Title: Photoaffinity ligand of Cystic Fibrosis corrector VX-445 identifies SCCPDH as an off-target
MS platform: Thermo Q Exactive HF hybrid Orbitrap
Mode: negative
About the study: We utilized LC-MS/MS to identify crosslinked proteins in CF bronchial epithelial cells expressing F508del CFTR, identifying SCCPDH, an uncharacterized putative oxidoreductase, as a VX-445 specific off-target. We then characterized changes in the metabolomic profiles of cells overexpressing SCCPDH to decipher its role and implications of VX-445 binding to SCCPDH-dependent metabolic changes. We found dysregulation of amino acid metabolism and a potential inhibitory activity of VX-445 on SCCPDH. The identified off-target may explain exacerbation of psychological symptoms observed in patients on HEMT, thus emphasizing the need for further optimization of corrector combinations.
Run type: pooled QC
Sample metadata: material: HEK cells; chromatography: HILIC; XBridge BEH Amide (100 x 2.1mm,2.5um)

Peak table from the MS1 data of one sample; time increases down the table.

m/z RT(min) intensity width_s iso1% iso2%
174.956 20.63 1.3e5 1 - -
78.959 20.63 6.8e4 11 - -
190.928 20.65 7.3e4 7 - -
162.838 20.65 5.3e4 26 - -
89.024 20.68 1.4e5 6 - -
90.010 20.68 5.3e4 13 - -
96.970 20.70 1.9e5 5 - -
89.024 20.70 1.3e5 2 - -
146.965 20.70 8.8e4 2 - -
132.867 20.73 1.6e5 4 - -
96.970 20.79 1.9e5 3 - -
132.867 20.79 1.7e5 7 - -
107.025 20.80 5.4e4 10 - -
160.842 20.80 4.4e4 2 - -
78.959 20.80 6.6e4 3 - -
174.956 20.82 1.3e5 3 - -
78.959 20.82 6.5e4 3 - -
146.965 20.84 8.0e4 1 - -
146.965 20.86 8.2e4 4 - -
134.047 20.87 5.4e4 39 - -
78.959 20.88 6.8e4 9 - -
132.867 20.89 1.6e5 3 - -
89.024 20.92 1.4e5 4 - -
190.928 20.93 7.3e4 22 - -
106.041 20.93 7.7e4 3 - -
132.867 20.94 1.6e5 4 - -
174.955 20.97 1.3e5 6 - -
89.024 21.01 1.6e5 6 - -
107.025 21.03 5.1e4 7 - -
160.841 21.04 4.7e4 1 - -
78.959 21.06 6.6e4 5 - -
89.024 21.09 1.4e5 6 - -
78.959 21.11 6.2e4 3 - -
164.956 21.12 3.8e4 573 - -
96.970 21.13 1.8e5 23 - -
132.867 21.13 1.7e5 10 - -
89.024 21.13 1.4e5 2 - -
174.955 21.13 1.3e5 7 - -
162.838 21.14 5.5e4 30 - -
146.938 21.17 4.6e4 342 - -
146.965 21.21 9.1e4 19 - -
89.024 21.22 1.4e5 9 - -
78.959 21.22 6.3e4 12 - -
107.025 21.25 5.0e4 21 - -
96.970 21.27 1.7e5 3 - -
174.956 21.31 1.2e5 8 - -
146.965 21.31 8.6e4 7 - -
104.025 21.33 4.4e4 270 - -
78.959 21.33 6.6e4 11 - -
89.024 21.37 1.4e5 16 - -
146.965 21.37 8.6e4 9 - -
174.956 21.38 1.1e5 3 - -
96.970 21.42 1.7e5 23 - -
174.956 21.44 1.1e5 12 - -
132.867 21.51 1.6e5 4 - -
90.010 21.52 5.3e4 48 - -
132.867 21.55 1.6e5 2 - -
190.928 21.57 6.8e4 8 - -
132.867 21.59 1.5e5 5 - -
146.965 21.61 8.8e4 10 - -
174.956 21.62 1.1e5 3 - -
107.025 21.62 5.1e4 244 - -
132.867 21.68 1.5e5 4 - -
78.959 21.68 6.6e4 30 - -
160.842 21.68 5.1e4 2 - -
96.970 21.68 1.7e5 3 - -
174.956 21.74 1.1e5 4 - -
146.965 21.78 8.8e4 11 - -
96.970 21.80 1.7e5 6 - -
89.024 21.80 1.4e5 20 - -
132.867 21.83 1.6e5 4 - -
174.955 21.83 1.1e5 14 - -
109.040 21.83 4.0e4 283 - -
96.969 21.84 1.7e5 7 - -
132.867 21.91 1.6e5 4 - -
90.010 21.91 5.1e4 250 - -
132.867 21.96 1.6e5 6 - -
146.965 21.96 8.9e4 12 - -
89.024 22.03 1.3e5 3 - -
96.969 22.03 1.6e5 7 - -
78.959 22.05 6.2e4 86 - -
132.867 22.06 1.6e5 4 - -
174.955 22.13 1.0e5 10 - -
146.965 22.14 8.8e4 7 - -
160.841 22.22 5.7e4 25 - -
96.970 22.22 1.7e5 27 - -
190.928 22.26 6.9e4 103 - -
89.024 22.29 1.4e5 18 - -
146.965 22.39 8.8e4 15 - -
174.955 22.41 9.3e4 2 4 -
106.041 22.42 9.3e4 1 - -
132.867 22.47 1.6e5 31 - -
174.955 22.49 1.0e5 6 4 -
89.024 22.58 1.4e5 99 - -
174.956 22.65 9.6e4 121 4 -
96.970 22.66 1.6e5 205 - -
146.965 22.76 8.7e4 12 - -
106.041 22.96 1.2e5 1 - -
83.025 22.96 3.7e4 9 - -
132.867 23.04 1.6e5 1 - -
